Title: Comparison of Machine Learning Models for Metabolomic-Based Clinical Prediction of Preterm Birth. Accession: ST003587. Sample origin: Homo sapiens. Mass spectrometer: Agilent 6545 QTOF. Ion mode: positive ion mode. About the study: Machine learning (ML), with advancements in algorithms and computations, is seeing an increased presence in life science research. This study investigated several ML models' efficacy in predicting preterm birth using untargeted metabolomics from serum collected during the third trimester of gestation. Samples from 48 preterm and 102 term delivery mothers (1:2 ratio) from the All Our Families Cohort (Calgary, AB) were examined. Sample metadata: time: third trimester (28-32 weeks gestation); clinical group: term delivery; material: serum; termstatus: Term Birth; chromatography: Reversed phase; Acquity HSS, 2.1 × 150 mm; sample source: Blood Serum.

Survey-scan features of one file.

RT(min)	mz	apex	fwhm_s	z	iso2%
0.82	974.810	2.4e3	2	-	-
0.82	668.868	1.2e3	3	-	-
0.82	446.886	1.1e3	3	-	-
0.82	804.842	8.7e2	2	-	-
0.82	600.880	7.8e2	2	-	-
0.82	872.828	7.0e2	2	-	-
0.82	940.815	5.8e2	2	-	-
0.83	448.178	2.5e3	1	-	-
0.83	736.854	1.4e3	2	-	-
0.83	378.899	1.1e3	3	-	-
0.83	310.912	9.2e2	3	-	-
0.83	200.041	6.2e2	4	-	-
0.83	514.873	5.8e2	2	-	-
0.83	454.202	2.0e3	2	-	-
0.83	476.185	8.1e2	2	-	-
0.84	221.018	3.2e3	4	-	-
0.84	484.052	2.5e3	3	-	-
0.84	556.858	2.4e3	1	-	-
0.84	552.040	7.8e2	2	-	-
0.84	420.884	4.2e3	1	-	-
0.84	352.896	3.7e3	1	-	-
0.84	488.871	2.4e3	2	-	-
0.84	284.909	1.3e3	2	-	-
0.84	422.881	1.0e3	1	-	-
0.84	553.167	9.6e2	1	-	-
0.84	354.893	9.2e2	1	-	-
0.85	410.855	1.6e3	2	-	-
0.85	232.896	1.1e3	2	-	-
0.85	478.841	1.0e3	1	-	-
0.85	342.868	1.0e3	2	-	-
0.85	412.852	8.6e2	2	-	-
0.85	344.864	6.8e2	2	-	-
0.85	402.823	6.3e2	2	-	-
0.86	364.052	1.0e3	3	-	-
0.86	208.891	1.3e3	3	-	-
0.86	391.121	6.5e2	2	-	-
0.87	274.880	7.0e2	3	-	-
0.88	206.894	1.8e3	3	-	-
0.88	264.852	6.5e2	2	-	-
0.88	392.794	6.0e2	2	-	-
0.88	200.068	7.1e2	2	-	-
0.88	134.019	6.9e2	3	-	-
0.88	266.849	5.7e2	3	-	-
0.89	287.243	7.7e2	2	-	-
0.89	137.070	7.8e2	5	-	-
0.89	316.110	6.6e2	3	-	-
0.90	219.027	1.4e3	5	-	-
0.90	299.243	6.3e2	4	-	-
0.90	249.107	5.8e2	3	-	-
0.90	383.115	2.6e3	7	-	-
0.90	430.695	1.1e3	3	-	-
0.90	193.155	7.6e2	1	-	-
0.91	82.944	1.2e3	8	-	-
0.91	312.781	9.3e2	4	-	-
0.91	147.149	9.1e2	6	-	-
0.91	161.084	8.0e2	6	-	-
0.91	490.650	6.9e2	4	-	-
0.91	378.924	6.7e2	7	-	-
0.91	227.124	3.6e3	8	-	-
0.91	258.817	1.3e3	4	-	-
0.91	432.692	1.0e3	3	-	-
0.92	256.820	3.1e3	4	-	-
0.92	106.086	2.3e3	3	-	-
0.92	196.865	1.9e3	4	-	-
0.92	198.862	1.8e3	4	-	-
0.92	154.058	1.6e3	9	-	-
0.92	372.736	1.4e3	3	-	-
0.92	314.778	1.4e3	4	-	-
0.92	374.733	1.1e3	4	-	-
0.92	161.164	1.0e3	6	-	-
0.92	152.022	1.0e3	5	-	-
0.92	316.775	8.4e2	4	-	-
0.92	96.922	8.4e2	8	-	-
0.93	80.948	4.5e3	8	-	-
0.93	172.995	6.6e2	3	-	-
0.93	254.823	2.1e3	4	-	-
0.93	230.953	8.9e2	3	-	-
0.93	160.035	8.6e2	8	-	-
0.93	494.841	7.0e2	5	-	-
0.94	200.859	6.1e2	4	-	-
0.94	376.926	7.4e2	6	-	-
0.95	164.029	7.2e2	8	-	-
0.95	166.085	2.4e3	8	-	-
0.95	134.118	2.1e3	9	-	-
0.95	191.041	1.4e3	6	-	-
0.95	162.050	9.3e2	4	-	-
0.95	176.128	9.0e2	9	-	-
0.95	116.107	7.3e2	8	-	-
0.96	102.092	3.9e3	6	-	-
0.96	204.056	1.7e3	13	-	-
0.96	395.302	1.5e3	3	1	39
0.96	208.154	1.3e3	5	-	-
0.96	215.141	1.2e3	7	-	-
0.96	234.169	9.1e2	8	-	-
0.96	204.159	8.7e2	7	-	-
0.96	100.112	8.3e2	8	-	-
0.96	396.008	8.3e2	7	-	-
0.96	328.222	7.9e2	6	-	-
0.96	302.130	2.4e3	7	1	-
0.96	215.175	1.4e3	4	-	-
0.96	306.151	1.1e3	6	-	-
0.96	123.092	9.8e2	4	-	-
0.96	143.117	9.5e2	6	-	-
0.96	191.139	9.5e2	6	-	-
0.96	365.300	8.9e2	4	-	-
0.96	172.133	8.5e2	6	-	-
0.96	439.327	8.3e2	3	-	-
0.96	320.966	7.8e2	7	-	-
0.96	246.206	6.9e2	5	-	-
0.97	338.050	4.4e3	8	1	31
0.97	180.101	2.3e3	6	-	-
0.97	318.968	1.2e3	7	-	-
0.97	156.138	1.1e3	9	-	-
0.97	186.149	9.0e2	8	-	-
0.97	123.116	8.5e2	5	-	-
0.97	270.957	7.8e2	4	-	-
0.97	208.069	2.5e3	8	-	-
0.97	169.058	1.9e3	9	-	-
0.97	218.174	1.4e3	7	-	-
0.97	261.011	1.4e3	8	-	-
0.97	282.096	1.3e3	7	-	-
0.97	198.112	6.8e2	8	-	-
0.97	178.086	6.2e2	8	-	-
0.97	337.145	5.9e2	8	-	-
0.98	216.159	7.5e2	9	-	-
0.99	102.127	2.2e3	7	-	-
0.99	320.156	7.6e2	8	-	-
0.99	150.112	6.8e2	8	-	-
0.99	186.074	1.3e3	4	-	-
1.00	213.123	2.6e3	8	-	-
1.00	446.174	6.5e2	6	-	-
1.00	224.127	6.4e2	5	-	-
1.00	147.077	2.6e3	13	-	-
1.00	291.104	1.3e3	9	-	-
1.00	249.155	8.0e2	5	-	-
1.00	269.185	7.8e2	8	-	-
1.00	237.051	7.5e2	7	-	-
1.00	210.111	7.0e2	8	-	-
1.01	214.071	4.1e3	8	-	-
1.01	241.154	1.5e3	7	-	-
1.01	205.067	7.9e2	11	-	-
1.01	90.055	7.5e2	13	-	-
1.01	174.014	6.9e2	6	-	-
1.01	157.097	6.5e2	8	-	-
1.01	225.123	6.1e2	7	-	-
1.01	182.081	2.1e3	8	-	-
1.01	208.094	9.0e2	8	-	-
1.01	152.031	7.2e2	10	-	-
1.01	204.123	7.0e2	7	-	-
1.01	192.086	6.8e2	13	-	-
1.01	172.040	6.7e2	8	-	-
1.01	174.095	5.6e2	7	-	-
1.02	144.102	4.3e3	9	-	-
1.02	205.047	2.3e3	9	-	-
1.02	198.074	2.2e3	9	-	-
1.02	142.047	1.8e3	9	-	-
1.02	137.048	8.6e2	13	-	-
1.02	232.117	6.9e2	10	-	-
1.02	176.102	5.9e2	9	-	-
1.02	263.109	2.4e3	8	-	-
1.02	138.053	2.0e3	13	-	-
1.02	188.128	1.9e3	9	-	-
1.02	146.092	9.3e2	8	-	-
1.02	289.089	9.2e2	9	-	-
1.02	190.107	8.6e2	9	-	-
1.02	240.084	8.0e2	8	-	-
1.02	174.118	7.7e2	3	-	-
1.02	217.068	7.7e2	10	-	-
1.02	216.097	6.3e2	8	-	-
1.03	199.116	4.2e3	8	1	-
1.03	186.112	2.6e3	8	-	-
1.03	231.084	1.9e3	11	-	-
1.03	120.065	1.7e3	12	-	-
1.03	229.118	1.7e3	9	-	-
1.03	260.113	1.4e3	11	-	-
1.03	159.028	1.2e3	9	-	-
1.03	261.094	1.1e3	8	-	-
1.03	217.118	9.9e2	9	-	-
1.03	160.097	9.4e2	9	-	-
1.03	262.128	9.3e2	7	-	-
1.03	219.084	7.9e2	10	-	-
1.03	216.073	7.5e2	9	-	-
1.03	172.096	6.7e2	9	-	-
1.03	209.090	6.5e2	8	-	-
1.03	247.078	6.1e2	9	-	-
1.04	130.086	3.9e3	8	1	-
1.04	169.035	3.0e3	8	-	-
1.04	148.097	2.4e3	9	-	-
1.04	228.083	1.1e3	9	-	-
1.04	167.091	7.3e2	11	-	-
1.04	152.069	6.3e2	11	-	-
1.04	202.108	5.9e2	9	-	-
1.04	150.058	2.4e3	9	-	-
1.04	213.037	9.0e2	8	-	-
1.04	187.109	7.5e2	8	-	-
1.04	128.070	6.8e2	9	-	-
1.04	129.066	5.8e2	12	-	-
1.05	170.081	1.7e3	10	-	-
1.05	159.063	9.3e2	10	-	-
1.05	188.092	6.1e2	10	-	-
1.05	246.103	5.8e2	10	-	-
1.05	212.089	1.4e3	10	-	-
1.05	140.032	7.9e2	10	-	-
1.05	203.088	7.2e2	10	-	-
1.05	234.066	6.0e2	15	-	-
1.05	154.085	5.6e2	9	-	-
1.05	294.153	5.6e2	10	-	-
1.06	127.048	2.2e3	9	-	-
1.06	126.055	6.7e2	9	-	-
1.06	70.065	9.1e2	10	-	-
1.07	127.072	7.6e2	13	-	-
1.09	86.096	1.8e3	8	-	-
1.09	153.065	6.8e2	13	-	-
1.09	216.029	5.9e2	11	-	-
1.10	154.047	2.5e3	8	-	-
1.10	175.048	9.5e2	11	-	-
1.10	133.105	8.4e2	9	-	-
1.11	93.055	5.8e2	17	-	-
1.14	90.091	8.6e2	12	-	-
1.15	229.067	3.7e3	10	-	-
1.15	261.022	2.2e3	9	-	-
1.15	131.929	1.3e3	9	-	-
1.16	98.984	7.9e2	9	-	-
1.16	89.070	5.6e2	5	-	-
1.16	156.036	2.0e3	9	-	-
1.16	182.951	1.3e3	9	-	-
1.17	142.939	6.1e2	8	-	-
1.17	223.048	1.3e3	10	-	-
1.18	104.039	1.5e3	7	-	-
1.19	209.059	2.7e3	7	-	-
1.19	81.010	1.4e3	7	-	-
1.20	238.013	2.3e3	7	-	-
1.20	120.014	1.3e3	7	-	-
1.20	202.060	1.1e3	8	-	-
1.20	85.498	8.3e2	7	-	-
1.20	194.556	6.3e2	16	-	-
1.20	321.016	9.0e2	7	-	-
1.21	94.504	1.6e3	7	-	-
1.21	103.023	3.5e3	7	-	-
1.21	188.000	1.3e3	7	-	-
1.21	213.110	6.0e2	6	-	-
1.21	147.031	5.9e2	8	-	-
1.22	112.530	4.0e3	8	-	-
1.22	158.045	3.4e3	5	-	-
1.22	86.518	1.5e3	4	-	-
1.22	286.044	1.4e3	5	-	-
1.22	66.004	1.7e3	6	-	-
1.22	193.997	1.2e3	6	-	-
1.23	192.979	3.2e3	5	-	-
1.23	136.048	1.1e3	2	-	-
1.23	89.507	9.1e2	5	-	-
1.23	182.984	5.8e2	4	-	-
1.25	149.046	2.5e3	2	-	-
1.25	229.118	1.1e3	4	-	-
1.25	208.068	7.5e2	5	-	-
1.25	313.080	1.9e3	9	-	-
1.25	196.042	1.5e3	7	-	-
1.25	214.141	8.8e2	7	-	-
1.25	234.169	7.8e2	5	-	-
1.25	325.110	7.8e2	6	-	-
1.26	167.090	1.6e3	4	-	-
1.26	351.275	1.5e3	3	-	-
1.26	302.119	1.5e3	4	-	-
1.26	247.078	1.2e3	7	-	-
1.26	391.075	9.3e2	7	-	-
1.26	146.117	8.9e2	5	-	-
1.26	170.117	7.8e2	5	-	-
1.26	203.138	7.8e2	5	-	-
1.26	251.043	7.0e2	3	-	-
1.26	230.063	6.8e2	4	-	-
1.26	170.081	6.3e2	4	-	-
1.26	303.030	5.6e2	5	-	-
1.26	199.117	3.6e3	4	-	-
1.26	215.175	3.4e3	4	-	-
1.26	284.169	3.1e3	3	-	-
1.26	186.112	2.6e3	4	-	-
1.26	148.097	2.3e3	4	-	-
1.26	287.650	2.2e3	4	2	-
1.26	388.228	1.4e3	3	-	-
1.26	293.242	1.3e3	3	-	-
1.26	166.085	1.3e3	5	-	-
1.26	318.078	1.3e3	3	-	-
1.26	299.195	1.2e3	3	-	-
1.26	191.019	1.2e3	3	-	-
1.26	194.619	1.1e3	4	2	-
1.26	172.169	1.1e3	4	-	-
1.26	152.069	1.1e3	6	-	-
1.26	146.092	1.1e3	4	-	-
1.26	267.057	1.0e3	3	-	-
1.26	259.127	7.8e2	3	-	-
1.26	230.112	7.4e2	4	-	-
1.26	269.113	7.4e2	3	-	-
1.26	204.123	7.3e2	6	-	-
1.26	234.097	7.1e2	4	-	-
1.26	201.123	7.0e2	3	-	-
1.27	91.054	4.6e3	3	1	-
1.27	102.091	4.5e3	4	-	-
1.27	95.049	4.3e3	3	-	-
1.27	153.040	3.6e3	4	-	-
1.27	318.118	3.1e3	2	-	-
1.27	104.053	3.1e3	3	-	-
1.27	220.117	3.0e3	4	-	-
1.27	204.063	2.7e3	3	-	-
1.27	152.031	2.4e3	4	-	-
1.27	190.107	2.3e3	4	-	-
1.27	184.096	2.3e3	6	-	-
1.27	125.071	2.2e3	6	-	-
1.27	344.132	1.9e3	3	1	-
1.27	176.091	1.9e3	3	-	-
1.27	216.097	1.9e3	3	-	-
1.27	348.164	1.5e3	2	-	-
1.27	172.132	1.5e3	5	-	-
1.27	191.139	1.4e3	3	-	-
1.27	328.221	1.4e3	4	-	-
1.27	200.164	1.3e3	4	-	-
1.27	143.032	1.3e3	8	-	-
1.27	219.096	1.2e3	3	-	-
1.27	205.067	1.2e3	5	-	-
1.27	266.158	1.1e3	3	-	-
1.27	156.101	1.1e3	4	-	-
1.27	113.033	1.0e3	6	-	-
1.27	232.117	9.5e2	5	-	-
1.27	128.070	9.3e2	5	-	-
1.27	254.123	9.1e2	2	-	-
1.27	244.126	9.1e2	4	-	-
1.27	296.123	8.9e2	3	-	-
1.27	100.075	8.9e2	6	-	-
1.27	187.108	8.5e2	5	-	-
1.27	293.169	8.3e2	3	-	-
1.27	357.164	8.0e2	2	-	-
1.27	134.117	8.0e2	5	-	-
1.27	210.111	7.9e2	8	-	-
1.27	278.644	7.9e2	4	-	-
1.27	574.292	7.7e2	3	-	-
1.27	234.132	7.3e2	4	-	-
1.27	190.053	7.3e2	4	-	-
1.27	190.143	7.2e2	5	-	-
1.27	217.098	7.2e2	5	-	-
1.27	227.139	7.1e2	4	-	-
1.27	203.102	7.1e2	3	-	-
1.27	103.054	6.4e2	4	-	-
1.27	337.062	6.3e2	2	-	-
1.27	286.095	6.1e2	2	-	-
1.27	247.129	5.6e2	3	-	-
1.27	174.115	3.8e3	3	-	-
1.27	311.195	3.1e3	4	1	-
1.27	138.091	3.0e3	4	-	-
1.27	218.174	2.8e3	4	1	-
1.27	198.112	2.7e3	6	-	-
1.27	186.149	2.4e3	6	-	-
1.27	153.065	2.0e3	5	-	-
1.27	217.067	1.9e3	10	-	-
1.27	218.102	1.8e3	5	-	-
1.27	439.328	1.8e3	3	1	35
1.27	160.107	1.5e3	6	-	-
1.27	110.070	1.1e3	6	-	-
1.27	260.112	1.1e3	4	-	-
1.27	175.117	1.0e3	5	-	-
1.27	174.992	1.0e3	6	-	-
1.27	172.096	9.7e2	4	-	-
1.27	312.109	9.7e2	3	-	-
1.27	56.049	8.2e2	4	-	-
1.27	260.159	8.0e2	4	-	-
1.27	295.066	7.7e2	6	-	-
1.27	172.040	7.6e2	6	-	-
1.27	185.165	7.0e2	6	-	-
1.27	315.001	6.9e2	5	-	-
1.27	315.190	6.9e2	3	-	-
1.27	200.100	6.6e2	3	-	-
1.27	275.122	6.5e2	3	-	-
1.27	200.126	6.3e2	5	-	-
1.27	243.083	6.1e2	14	-	-
1.27	323.028	6.0e2	6	-	-
1.27	219.017	6.0e2	6	-	-
1.27	114.055	5.8e2	3	-	-
1.27	116.106	5.7e2	6	-	-
1.28	188.127	4.2e3	5	-	-
1.28	180.101	3.2e3	5	1	-
1.28	124.086	3.2e3	4	-	-
1.28	236.999	1.7e3	5	-	-
1.28	299.029	1.7e3	6	-	-
1.28	204.159	1.3e3	6	-	-
1.28	84.044	1.2e3	4	-	-
1.28	144.102	9.8e2	5	-	-
1.28	149.080	9.0e2	5	-	-
1.28	260.043	7.2e2	5	-	-
1.28	196.096	7.2e2	6	-	-
1.28	214.108	6.7e2	4	-	-
1.28	326.121	6.7e2	3	-	-
1.28	323.168	6.3e2	3	-	-
1.28	140.143	6.0e2	4	-	-
1.28	89.070	1.7e3	5	-	-
1.28	337.145	1.4e3	8	-	-
1.28	110.059	1.1e3	5	-	-
1.28	226.107	6.6e2	5	-	-
1.28	130.526	6.0e2	7	-	-
1.29	263.109	4.6e3	8	1	-
1.29	198.148	1.4e3	6	-	-
1.29	230.157	7.1e2	6	-	-
1.29	219.083	7.0e2	6	-	-
